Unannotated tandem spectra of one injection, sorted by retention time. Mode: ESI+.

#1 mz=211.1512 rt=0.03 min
#m/z	height
48.0484	12
67.9361	8
96.0461	12
98.0586	55
99.0694	19
105.0659	11
106.0606	12
108.0777	9
109.0110	11
110.0589	11
113.0206	10
114.0894	55
115.0534	100
121.0754	12
125.1051	10
127.0788	11
135.0944	10
148.0558	8
150.1255	13
153.1252	11
168.0591	11
193.0666	8

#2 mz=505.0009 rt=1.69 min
#m/z	height
278.0000	16
294.0282	17
299.0266	15
315.0220	16
316.0217	18
317.0322	16
351.9663	30
369.9830	49
370.9879	24
387.9950	100
388.9865	14
389.9979	22
393.0199	27
403.9697	14
405.0038	14
407.9977	19
408.9875	18
411.0146	16
412.0219	22
413.0215	17
463.9697	38
464.9788	15

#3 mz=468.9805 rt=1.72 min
#m/z	height
275.9944	7
280.9965	16
333.9773	16
334.9590	8
335.9591	7
338.0387	7
346.9585	10
351.9737	50
352.9712	18
353.9685	23
369.9834	100
370.9773	23
371.9884	17
374.9940	36
376.0099	9
376.9936	10
392.9910	17
400.9832	8
426.1936	7
445.9627	11
446.9701	8
463.9701	10

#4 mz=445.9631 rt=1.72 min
#m/z	height
91.0453	44
262.0077	53
282.0111	46
290.9023	46
306.9551	59
330.1662	100
331.0291	53
333.9583	63
346.9768	78
351.9684	66
352.9793	56
354.1711	51
369.9935	66
372.0040	63
372.9595	51
374.9938	96
375.9744	70
398.8713	56
399.9337	45
424.1418	76
429.9239	53
440.0237	48

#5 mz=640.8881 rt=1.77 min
#m/z	height
306.9645	36
332.9631	89
334.9618	64
356.9810	35
372.9430	55
404.9160	38
410.9236	38
411.9156	45
426.9047	36
429.9373	51
430.9333	64
446.9444	39
469.9411	52
470.9381	45
524.9088	100
525.9047	41
526.9085	80
527.9160	36
566.8455	47
567.9294	41
638.8846	57
640.8844	91

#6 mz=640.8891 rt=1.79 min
#m/z	height
334.9502	75
355.9842	100
400.9315	48
402.9341	45
411.9409	39
412.9116	45
413.9127	35
428.9714	49
430.9261	35
435.8950	36
444.9148	44
446.9418	39
449.9754	37
451.9431	38
524.8950	78
525.9044	59
526.9159	77
528.9035	46
544.8995	38
565.9083	42
638.8799	45
640.8878	71

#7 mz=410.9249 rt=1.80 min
#m/z	height
258.9327	35
298.9544	38
301.1369	30
307.9417	25
312.9377	33
314.9459	28
315.9461	44
326.9436	25
332.9609	100
333.9490	28
334.9522	31
335.9514	30
349.9302	53
355.9782	72
358.2933	25
372.9392	26
374.9474	51
381.1237	31
383.1070	34
386.1053	31
402.9519	40
404.9088	31

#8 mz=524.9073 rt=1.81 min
#m/z	height
263.0014	21
272.9450	68
310.9778	23
314.9666	20
318.9406	100
320.9211	40
386.9067	20
402.9286	41
404.9354	25
405.9218	39
406.9287	27
408.8807	20
410.9203	49
415.8650	20
428.9321	42
444.9251	28
446.9359	53
447.0597	26
469.9482	20
481.0724	23
483.9006	20
524.9112	51

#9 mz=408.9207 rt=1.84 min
#m/z	height
90.9708	9
125.0821	7
158.9541	8
259.1464	8
272.0887	6
272.9421	100
273.9397	10
274.9220	8
275.0404	8
284.1035	7
287.1986	7
289.1911	5
292.9411	15
297.0054	8
312.7396	5
332.9644	5
359.7287	4
360.0113	10
360.1340	5
361.9235	7
381.0753	5
385.8966	7

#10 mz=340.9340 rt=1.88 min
#m/z	height
100.0404	18
146.0506	23
272.9437	100
273.9699	28
275.1465	58
306.1289	40
321.9630	53
322.1771	40
339.0268	30
339.2810	78

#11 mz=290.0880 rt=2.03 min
#m/z	height
82.0515	18
94.0428	24
95.0538	52
96.0441	27
102.1205	30
108.0433	34
109.0748	76
110.0596	72
111.0441	18
117.0810	18
118.0846	100
119.0368	54
122.0627	24
123.0557	19
125.0180	17
130.0693	28
136.0652	54
137.0579	38
156.1034	17
246.0823	17
261.1183	28
272.1406	42

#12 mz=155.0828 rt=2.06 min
#m/z	height
94.0646	22
96.0766	28
98.0635	13
99.0887	100
99.9843	9
101.0291	19
108.0780	19
109.0705	15
110.0517	27
122.0860	16
124.0970	21
127.0827	27
129.8261	5
136.0731	23
138.0225	21

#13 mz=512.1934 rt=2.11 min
#m/z	height
136.0606	76
267.0935	4
267.1310	6
268.1043	100
269.1051	11

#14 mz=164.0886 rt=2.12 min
#m/z	height
91.0507	37
102.0278	22
104.0475	30
105.0342	31
116.0484	30
117.0523	29
118.0515	30
121.0633	39
121.9909	9
146.0657	100
147.0232	8

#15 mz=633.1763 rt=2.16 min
#m/z	height
136.0619	29
267.0712	21
268.1030	100
269.0975	8
283.1214	4
290.0777	4
302.0655	4
337.0764	5
348.9901	3
365.1147	8
366.0943	3
403.0962	3
599.3831	4

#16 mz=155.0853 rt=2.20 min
#m/z	height
97.0379	70
97.1228	9
98.0655	30
99.0841	100
110.0445	32
111.0315	31
114.0418	34
127.0720	27

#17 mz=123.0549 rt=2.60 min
#m/z	height
106.0182	32
107.0206	33
123.0534	100

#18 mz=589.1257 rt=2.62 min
#m/z	height
97.0283	5
136.0782	5
137.0564	5
261.9992	8
268.1079	14
303.0390	6
322.0200	46
328.1356	8
338.0544	5
339.0287	32
339.7718	6
340.0306	100
341.0343	14
363.0462	27
364.0529	14
393.0241	5
394.0429	8
423.0466	5
453.0551	13
454.0650	5
457.0749	55
458.0910	14

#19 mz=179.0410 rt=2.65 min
#m/z	height
92.0420	40
93.0409	21
96.0495	19
98.0641	8
106.0516	33
107.0831	66
110.9330	10
119.0753	32
121.0712	54
122.0541	100

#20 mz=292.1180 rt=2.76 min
#m/z	height
60.0457	11
96.0461	13
107.0247	7
108.0515	15
114.0349	9
115.0546	10
119.0276	8
130.0669	45
131.0725	14
132.1230	17
137.0505	14
149.0199	13
158.0714	9
167.1189	15
188.2287	9
246.1040	7
256.1001	8
258.1466	27
272.0782	8
276.1438	100
277.9567	7
290.1091	10

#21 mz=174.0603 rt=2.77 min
#m/z	height
91.0505	16
92.0491	7
93.0552	9
102.0448	99
103.0514	100
104.0529	13
109.0560	12
116.0435	9
117.0555	10
119.0438	10
128.0457	20
129.0512	27
130.0639	55
131.0653	16
146.0547	29
147.0551	3

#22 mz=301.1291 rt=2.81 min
#m/z	height
91.0519	7
93.0446	7
95.0590	9
107.0468	12
109.0568	4
110.0773	17
147.0721	7
155.0743	6
268.2550	8
272.9742	2
273.1360	9
273.7028	3
273.8286	4
274.0162	2
274.1244	10
281.0621	6
282.1377	16
284.0960	12
285.8311	2
292.1489	3
301.1305	100

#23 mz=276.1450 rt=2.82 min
#m/z	height
95.0446	44
97.0421	47
98.0212	64
105.0714	69
106.0256	49
117.0538	100
122.0721	43
123.0574	68
124.0319	79
130.0619	89
132.0388	51
139.0353	44
143.0633	46
151.0820	8
215.0925	7

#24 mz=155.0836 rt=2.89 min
#m/z	height
98.0453	38
99.0904	46
108.9955	16
127.0856	100

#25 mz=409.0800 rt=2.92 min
#m/z	height
97.0729	23
110.0777	27
114.0857	28
121.0261	29
123.0425	34
156.9905	21
253.0751	20
254.9968	35
256.0762	25
257.0292	33
268.0985	20
273.0055	37
279.1060	37
296.0204	28
351.0981	24
363.0644	21
371.0963	30
381.0816	100
382.1151	24
383.0875	40
389.1780	23
404.1368	22

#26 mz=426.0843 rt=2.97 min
#m/z	height
109.0442	27
125.0838	42
127.0730	32
128.1319	38
146.0580	40
202.9811	34
268.0986	32
271.0378	100
272.0046	44
283.0231	50
289.0802	32
293.0756	32
310.0826	29
313.0373	32
321.9380	30
326.9192	35
332.0281	30
338.0703	41
352.0407	29
398.1032	36
406.1848	30
407.1910	31

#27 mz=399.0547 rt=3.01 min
#m/z	height
96.0373	40
98.0750	39
104.9920	11
197.0542	35
270.1142	45
274.0362	39
285.0001	49
286.0034	100
305.1645	8
307.0484	58
309.0335	43
316.0939	54
321.1119	20
335.0814	33
336.1201	17
337.1073	43
379.0973	26
380.1965	43
382.1332	38
397.1324	31

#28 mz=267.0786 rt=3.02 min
#m/z	height
92.0165	8
94.0358	13
109.0469	10
119.0330	47
122.0656	4
136.0611	100
137.0605	11

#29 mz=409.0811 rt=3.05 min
#m/z	height
97.0626	5
113.9607	6
120.0443	6
122.0692	12
132.9413	6
254.9986	15
262.0237	5
272.0245	6
273.0192	7
283.9804	6
295.0004	6
296.0248	7
302.0893	7
317.1182	5
363.0621	13
373.1162	7
381.0885	100
391.1881	6
404.1020	12
404.2346	7
407.0867	6
407.1910	7

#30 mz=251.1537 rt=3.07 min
#m/z	height
93.0408	31
93.9898	6
94.0379	5
107.0266	6
108.0580	5
110.0694	100
111.0750	7
118.0625	7
119.0556	12
123.0629	5
124.0379	5
125.0683	6
127.0753	5
128.0540	5
128.8495	7
130.0535	6
133.0676	8
134.0672	5
135.0297	6
138.0700	7
146.0938	5
178.1284	7

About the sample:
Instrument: micrOTOF-Q II
Preparation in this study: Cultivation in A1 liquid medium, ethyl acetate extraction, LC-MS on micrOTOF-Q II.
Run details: run type: medium control; medium: A1 liquid medium; material: bacterial culture extract; method: micrOTOF-Q II; extract: ethyl acetate
Study: Marine Bacteria from Sao / Brazil
